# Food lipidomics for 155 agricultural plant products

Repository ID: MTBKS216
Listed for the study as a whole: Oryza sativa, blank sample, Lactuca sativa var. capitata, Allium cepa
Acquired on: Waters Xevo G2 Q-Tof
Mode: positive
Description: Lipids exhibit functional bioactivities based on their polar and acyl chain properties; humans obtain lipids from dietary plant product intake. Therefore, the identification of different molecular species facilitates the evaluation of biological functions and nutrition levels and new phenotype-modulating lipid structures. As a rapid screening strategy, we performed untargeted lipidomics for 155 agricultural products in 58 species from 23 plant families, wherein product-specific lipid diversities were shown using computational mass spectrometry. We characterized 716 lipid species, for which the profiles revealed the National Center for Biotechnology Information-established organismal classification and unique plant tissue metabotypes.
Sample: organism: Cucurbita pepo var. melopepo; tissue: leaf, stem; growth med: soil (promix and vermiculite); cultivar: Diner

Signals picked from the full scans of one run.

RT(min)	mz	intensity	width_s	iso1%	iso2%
7.54	333.261	3.5e2	7	-	-
7.56	391.337	1.5e3	6	-	-
7.56	1008.840	1.4e3	12	89	39
7.56	756.551	1.3e3	28	71	-
7.56	413.322	1.1e3	9	-	-
7.56	551.433	1.1e3	8	-	-
7.56	325.288	6.7e2	12	-	-
7.56	895.547	6.1e2	13	-	-
7.56	714.482	4.9e2	13	-	-
7.56	579.413	4.6e2	9	-	-
7.56	804.703	4.2e2	6	-	-
7.56	673.482	3.8e2	3	-	-
7.56	807.719	3.8e2	10	-	-
7.57	413.317	7.5e2	9	-	-
7.57	269.222	6.6e2	8	-	-
7.57	552.428	6.4e2	9	-	-
7.57	137.135	5.2e2	12	-	-
7.57	392.277	4.8e2	5	-	-
7.57	763.670	4.7e2	6	-	-
7.57	255.210	4.6e2	8	-	-
7.57	345.253	3.5e2	9	-	-
7.59	595.492	1.0e3	6	-	-
7.59	596.493	9.0e2	5	-	-
7.59	269.228	7.6e2	15	31	-
7.59	347.276	4.7e2	8	-	-
7.59	707.660	4.3e2	8	-	-
7.59	1091.038	3.9e2	10	-	-
7.59	338.347	3.4e2	7	-	-
7.60	444.379	1.4e3	5	-	-
7.60	643.443	8.2e2	13	-	-
7.60	443.370	8.0e2	6	-	-
7.60	758.570	7.6e2	27	40	-
7.60	894.564	5.7e2	8	-	-
7.60	780.549	5.7e2	14	-	-
7.60	1010.827	5.2e2	16	-	-
7.60	573.487	4.7e2	15	-	-
7.60	171.151	4.1e2	22	-	-
7.60	786.580	4.1e2	8	-	-
7.60	929.788	3.4e2	8	-	-
7.62	188.959	1.3e3	19	-	-
